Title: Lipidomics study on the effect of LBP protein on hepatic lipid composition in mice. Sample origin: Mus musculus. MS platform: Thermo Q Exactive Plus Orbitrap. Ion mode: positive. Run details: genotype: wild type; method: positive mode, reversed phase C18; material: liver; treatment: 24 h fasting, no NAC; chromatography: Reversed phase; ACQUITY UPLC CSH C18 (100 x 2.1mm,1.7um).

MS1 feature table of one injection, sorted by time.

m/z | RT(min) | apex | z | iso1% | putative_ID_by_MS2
218.2111 | 1.06 | 2.0e7 | 1 | 13 | C12H28NO2+
246.2422 | 1.12 | 5.6e7 | 1 | 15 | C14H32NO2+
290.2682 | 1.12 | 1.5e7 | 1 | 18 |
453.1664 | 1.18 | 2.6e8 | 1 | 27 |
460.2682 | 1.18 | 9.4e7 | 1 | 29 |
226.1462 | 1.18 | 3.7e7 | 1 | 11 |
867.3696 | 1.18 | 2.0e7 | 1 | 54 |
502.3152 | 1.18 | 1.7e7 | 1 | 30 |
516.3309 | 1.18 | 1.5e7 | 1 | 30 |
415.2105 | 1.20 | 1.3e8 | 1 | 26 |
225.1382 | 1.20 | 1.0e8 | 1 | 9 | C15H17N2+
432.2371 | 1.20 | 5.4e7 | 1 | 30 |
362.3254 | 1.22 | 3.0e7 | 1 | 22 |
318.2994 | 1.24 | 1.2e8 | 1 | 20 |
274.2733 | 1.26 | 4.4e8 | 1 | 17 |
346.3306 | 1.44 | 4.5e7 | 1 | 22 |
302.3045 | 1.46 | 1.4e8 | 1 | 19 |
606.2947 | 1.46 | 6.4e7 | 1 | 34 |
518.3232 | 1.46 | 4.9e7 | 1 | 29 | LPC 18:3, C26H48NO7P [M+H]+
590.3207 | 1.46 | 2.5e7 | 1 | 36 |
568.3384 | 1.50 | 1.1e9 | 1 | 33 |
1135.6705 | 1.50 | 3.6e7 | 1 | 68 |
1093.6244 | 1.52 | 1.7e7 | 1 | 68 |
1111.6708 | 1.54 | 3.0e7 | 1 | 66 |
385.2727 | 1.56 | 1.7e7 | 1 | 25 | C25H37O3+
544.3386 | 1.58 | 6.3e8 | 1 | 31 | C28H50NO7P [M+H]+
526.2917 | 1.58 | 4.1e8 | 1 | 31 | LPE 22:6, C27H44NO7P [M+H]+
1051.5773 | 1.58 | 1.5e7 | 1 | 61 |
1087.6707 | 1.60 | 3.8e7 | 1 | 61 |
1069.6236 | 1.60 | 1.6e7 | 1 | 62 |
1045.6244 | 1.62 | 2.0e7 | 1 | 54 |
494.3232 | 1.64 | 6.0e7 | 1 | 26 |
1063.6710 | 1.64 | 2.9e7 | 1 | 61 |
520.3389 | 1.66 | 9.6e8 | 1 | 28 |
502.2918 | 1.68 | 2.1e8 | 1 | 28 |
1039.6709 | 1.68 | 3.2e7 | 1 | 49 |
478.2919 | 1.73 | 6.1e7 | 1 | 25 |
482.3232 | 1.73 | 1.5e7 | 1 | 27 |
546.3545 | 1.79 | 6.3e7 | 1 | 30 | LPC 20:3, C28H52NO7P [M+H]+
542.3208 | 1.79 | 1.6e7 | 1 | 30 |
330.3356 | 1.87 | 8.5e7 | 1 | 23 |
374.3618 | 1.87 | 2.8e7 | 1 | 27 |
496.3386 | 1.97 | 2.7e9 | 1 | 27 |
991.6702 | 1.97 | 2.3e8 | 1 | 54 | C48H101N2O14P2+
496.2958 | 2.01 | 1.9e7 | 1 | 29 |
1017.6863 | 2.04 | 4.3e7 | 1 | 53 |
949.6231 | 2.04 | 3.8e7 | 1 | 50 |
522.3544 | 2.10 | 4.1e8 | 1 | 30 |
454.2919 | 2.10 | 3.8e8 | 1 | 25 |
907.5764 | 2.10 | 1.8e7 | 1 | 46 |
975.6397 | 2.14 | 1.4e7 | 1 | 54 |
480.3077 | 2.22 | 2.0e8 | 1 | 25 |
518.3211 | 2.22 | 3.0e7 | 1 | 26 | LPC 16:0, C24H50NO7P [M+Na]+
548.3700 | 2.22 | 1.6e7 | 1 | 29 |
510.3546 | 2.30 | 4.8e7 | 1 | 26 |
402.3934 | 2.51 | 1.7e7 | 1 | 29 |
358.3671 | 2.58 | 6.0e7 | 1 | 24 | C22H48NO2+
1047.7340 | 2.71 | 4.8e7 | 1 | 53 |
524.3702 | 2.76 | 1.6e9 | 1 | 29 |
546.3520 | 2.81 | 2.6e8 | 1 | 29 |
562.3257 | 2.81 | 3.1e7 | 1 | 29 |
550.3856 | 2.83 | 1.8e7 | 1 | 30 | LPC 20:1, C28H56NO7P [M+H]+
1005.6871 | 2.83 | 1.7e7 | 1 | 58 |
482.3233 | 2.87 | 6.7e8 | 1 | 26 |
963.6394 | 2.89 | 6.1e7 | 1 | 51 |
691.5291 | 3.10 | 2.2e7 | 1 | 41 |
717.5446 | 3.10 | 1.7e7 | 1 | 41 |
538.3860 | 3.27 | 5.2e7 | 1 | 29 | LPC 19:0, C27H56NO7P [M+H]+
560.3676 | 3.27 | 2.4e7 | 1 | 32 |
504.3053 | 3.27 | 2.0e7 | 1 | 25 |
466.3287 | 3.29 | 2.5e7 | 1 | 26 | C23H48NO6P [M+H]+
518.3212 | 3.42 | 4.1e7 | 1 | 27 | LPC 16:0, C24H50NO7P [M+Na]+
496.3391 | 4.36 | 1.4e7 | 1 | 25 | LPC 16:0, C24H50NO7P [M+H]+
747.5911 | 4.38 | 3.7e7 | 1 | 43 |
722.4297 | 4.90 | 7.0e7 | 1 | 43 |
638.3364 | 4.90 | 3.6e7 | 1 | 35 |
708.4145 | 4.90 | 2.8e7 | 1 | 42 |
621.3097 | 4.90 | 2.6e7 | 1 | 39 | C33H51O7P2+
666.3679 | 4.92 | 6.6e7 | 1 | 39 |
338.3407 | 5.77 | 8.2e7 | 1 | 24 |
675.6751 | 5.77 | 2.6e7 | 1 | 50 |
860.5415 | 5.82 | 2.1e7 | 1 | 56 | C48H78NO10P [M+H]+
934.6382 | 5.95 | 2.1e7 | 1 | 61 |
939.5935 | 5.95 | 1.8e7 | 1 | 59 |
836.5416 | 5.99 | 4.5e7 | 1 | 52 |
484.4715 | 5.99 | 2.8e7 | 1 | 33 | C30H62NO3+
670.4669 | 6.71 | 3.6e7 | 1 | 46 | C40H64NO7+
698.4982 | 6.71 | 3.1e7 | 1 | 44 |
740.5448 | 6.71 | 1.5e7 | 1 | 52 |
754.5603 | 6.71 | 1.5e7 | 1 | 51 |
878.5675 | 6.96 | 2.2e7 | 1 | 57 |
772.5481 | 7.12 | 3.8e7 | 1 | 47 |
778.5366 | 7.14 | 8.4e7 | 1 | 47 | C44H76NO8P [M+H]+
754.5369 | 7.14 | 3.1e7 | 1 | 48 |
788.5418 | 7.16 | 2.7e7 | 1 | 47 | PG 36:4, C42H75O10P [M+NH4]+
802.5339 | 7.19 | 1.6e7 | 1 | 44 | C44H78NO8P [M+Na]+
780.5518 | 7.21 | 1.9e8 | 1 | 48 | C44H78NO8P [M+H]+
804.5520 | 7.28 | 3.2e8 | 1 | 51 | C46H78NO8P [M+H]+
854.5674 | 7.28 | 1.2e8 | 1 | 55 | C50H81NO8P+
826.5339 | 7.28 | 1.8e7 | 1 | 51 | C46H78NO8P [M+Na]+
790.5581 | 7.28 | 1.4e7 | 1 | 43 |
701.5586 | 7.32 | 1.8e7 | 1 | 44 | C39H77N2O6P [M+H]+
512.5029 | 7.34 | 1.5e8 | 1 | 34 | C32H66NO3+
754.5367 | 7.45 | 1.5e8 | 1 | 46 |
876.5573 | 7.47 | 1.4e8 | 1 | 50 |
599.5026 | 7.47 | 7.6e7 | 1 | 40 |
859.5311 | 7.47 | 4.2e7 | 1 | 47 |
812.5427 | 7.47 | 1.7e7 | 1 | 54 | PG 38:6, C44H75O10P [M+NH4]+
830.5675 | 7.51 | 9.1e8 | 1 | 53 |
394.3458 | 7.53 | 9.8e7 | 1 | 32 |
812.5193 | 7.56 | 3.1e7 | 1 | 47 |
780.5519 | 7.58 | 5.0e8 | 1 | 50 |
762.5053 | 7.58 | 1.5e8 | 1 | 48 | PE 38:7, C43H72NO8P [M+H]+
902.5731 | 7.58 | 3.8e7 | 1 | 58 | PI 38:5, C47H81O13P [M+NH4]+
774.5631 | 7.58 | 3.7e7 | 1 | 48 |
625.5183 | 7.58 | 1.8e7 | 1 | 50 | C41H69O4+
804.5518 | 7.62 | 3.0e8 | 1 | 53 | C46H78NO8P [M+H]+
730.5368 | 7.64 | 2.8e8 | 1 | 45 | C40H77NO8P+
852.5567 | 7.64 | 3.9e7 | 1 | 50 | C43H79O13P [M+NH4]+
575.5020 | 7.66 | 2.6e7 | 1 | 47 | C37H67O4+
792.5519 | 7.72 | 1.9e8 | 1 | 51 | C45H79NO8P+
878.5730 | 7.76 | 1.9e7 | 1 | 48 | PI 36:3, C45H81O13P [M+NH4]+
778.5341 | 7.76 | 1.4e7 | 1 | 48 | C42H78NO8P [M+Na]+
756.5522 | 7.78 | 9.6e8 | 1 | 46 |
689.5586 | 7.78 | 4.2e7 | 1 | 42 |
1562.1123 | 7.80 | 2.0e7 | 1 | 100 |
806.5674 | 7.82 | 1.1e9 | 1 | 50 | PC 38:6, C46H80NO8P [M+H]+
788.5201 | 7.82 | 1.8e8 | 1 | 48 | PE 40:8, C45H74NO8P [M+H]+
1612.1284 | 7.82 | 1.7e7 | 1 | 91 |
780.5520 | 7.85 | 3.6e8 | 1 | 49 | C44H78NO8P [M+H]+
818.5673 | 7.85 | 3.1e7 | 1 | 55 | C47H80NO8P [M+H]+
832.5824 | 7.87 | 3.0e7 | 1 | 54 | PC 40:7, C48H82NO8P [M+H]+
738.5058 | 7.89 | 6.7e7 | 1 | 45 | PE 36:5, C41H72NO8P [M+H]+
762.5049 | 7.94 | 8.8e7 | 1 | 48 | PE 38:7, C43H72NO8P [M+H]+
764.5432 | 7.95 | 5.5e7 | 1 | 44 |
575.5018 | 7.95 | 5.0e7 | 1 | 37 | C37H67O4+
698.4981 | 7.95 | 3.2e7 | 1 | 50 | C42H68NO7+
747.5161 | 7.95 | 1.6e7 | 1 | 45 | C40H75O10P [M+H]+
782.5674 | 8.01 | 1.6e9 | 1 | 49 |
1564.1273 | 8.01 | 3.9e7 | 1 | 96 |
750.5055 | 8.03 | 2.2e7 | 1 | 55 | PE 37:6, C42H72NO8P [M+H]+
768.5523 | 8.05 | 1.1e8 | 1 | 46 |
1210.8111 | 8.09 | 2.1e7 | 1 | 84 |
832.5830 | 8.11 | 3.4e7 | 1 | 52 | C48H82NO8P [M+H]+
714.5061 | 8.11 | 2.5e7 | 1 | 43 | PE 34:3, C39H72NO8P [M+H]+
764.5202 | 8.13 | 8.8e7 | 1 | 46 | PE 38:6, C43H74NO8P [M+H]+
794.5673 | 8.15 | 4.1e7 | 1 | 52 | C45H80NO8P [M+H]+
738.5061 | 8.17 | 4.5e7 | 1 | 48 | PE 36:5, C41H72NO8P [M+H]+
776.5210 | 8.17 | 1.4e7 | 1 | 48 |
756.5524 | 8.19 | 1.8e9 | 1 | 47 |
778.5335 | 8.19 | 2.3e7 | 1 | 45 | C42H78NNaO8P+
1512.0971 | 8.21 | 5.0e7 | 1 | 101 |
744.5530 | 8.23 | 2.0e8 | 1 | 46 | C41H78NO8P [M+H]+
1562.1127 | 8.25 | 4.1e7 | 1 | 102 |
806.5679 | 8.30 | 5.3e9 | 1 | 51 | C46H81NO8P+
1612.1281 | 8.30 | 3.5e8 | 1 | 95 |
201.6387 | 8.30 | 5.8e7 | 2 | 13 |
201.6447 | 8.30 | 3.7e7 | 2 | 12 |
201.8894 | 8.30 | 2.9e7 | - | - |
201.8954 | 8.31 | 1.8e7 | - | - |
806.4783 | 8.33 | 3.1e7 | - | - |
806.4978 | 8.33 | 2.5e7 | - | - |
740.5221 | 8.36 | 2.7e7 | 1 | 43 | PE 36:4, C41H74NO8P [M+H]+
703.5738 | 8.38 | 4.5e8 | 1 | 42 |
896.5631 | 8.38 | 5.3e7 | 1 | 47 |
1509.1332 | 8.38 | 1.9e7 | 1 | 107 |
832.5828 | 8.42 | 1.4e9 | 1 | 53 | C48H82NO8P [M+H]+
1638.1439 | 8.42 | 1.4e8 | 1 | 106 |
1664.1595 | 8.42 | 4.0e7 | 1 | 124 |
208.1424 | 8.42 | 1.4e7 | 2 | 17 |
770.5682 | 8.43 | 1.9e7 | - | - | C43H81NO8P+
706.5372 | 8.45 | 3.7e7 | 1 | 40 | PC 30:0, C38H76NO8P [M+H]+
828.5498 | 8.48 | 5.7e7 | 1 | 43 | C46H80NO8P [M+Na]+
854.5650 | 8.48 | 2.2e7 | 1 | 57 | C48H82NO8P [M+Na]+
792.5526 | 8.53 | 9.6e7 | 1 | 50 | C43H80NNaO8P+
922.5785 | 8.53 | 1.9e7 | 1 | 51 |
858.5989 | 8.55 | 4.8e7 | 1 | 61 | C50H84NO8P [M+H]+
654.5090 | 8.55 | 2.3e7 | 1 | 44 | DG 38:8, C41H64O5 [M+NH4]+
714.5063 | 8.55 | 2.1e7 | 1 | 39 | PE 34:3, C39H72NO8P [M+H]+
729.5896 | 8.55 | 1.4e7 | 1 | 44 | C41H82N2O6P+
732.5528 | 8.57 | 4.1e8 | 1 | 45 |
836.5417 | 8.57 | 3.6e7 | 1 | 58 | PS 40:6, C46H78NO10P [M+H]+
1588.1290 | 8.57 | 2.4e7 | 1 | 94 |
1514.1124 | 8.57 | 2.1e7 | 1 | 88 |
782.5679 | 8.63 | 4.2e9 | 1 | 50 |
1564.1282 | 8.63 | 2.5e8 | 1 | 102 |
627.5343 | 8.63 | 9.8e7 | 1 | 42 |
1669.1229 | 8.63 | 2.2e7 | 1 | 109 |
904.5890 | 8.64 | 1.6e8 | 1 | 51 |
887.5628 | 8.64 | 5.4e7 | 1 | 56 |
1651.0766 | 8.66 | 1.9e7 | 1 | 93 |
1546.0813 | 8.67 | 9.2e7 | 1 | 88 |
1528.0344 | 8.70 | 1.2e8 | 1 | 99 |
764.5212 | 8.70 | 1.5e9 | 1 | 48 | PE 38:6, C43H74NO8P [M+H]+
623.5030 | 8.70 | 2.0e7 | 1 | 49 | C41H68O5 [M+H-H2O]+
1590.1434 | 8.72 | 4.5e7 | 1 | 91 |
808.5828 | 8.73 | 1.1e9 | 1 | 51 |
1572.0965 | 8.73 | 3.3e7 | 1 | 113 |
820.5830 | 8.73 | 1.6e7 | 1 | 55 | C47H82NO8P [M+H]+
1616.1591 | 8.73 | 1.6e7 | 1 | 104 |
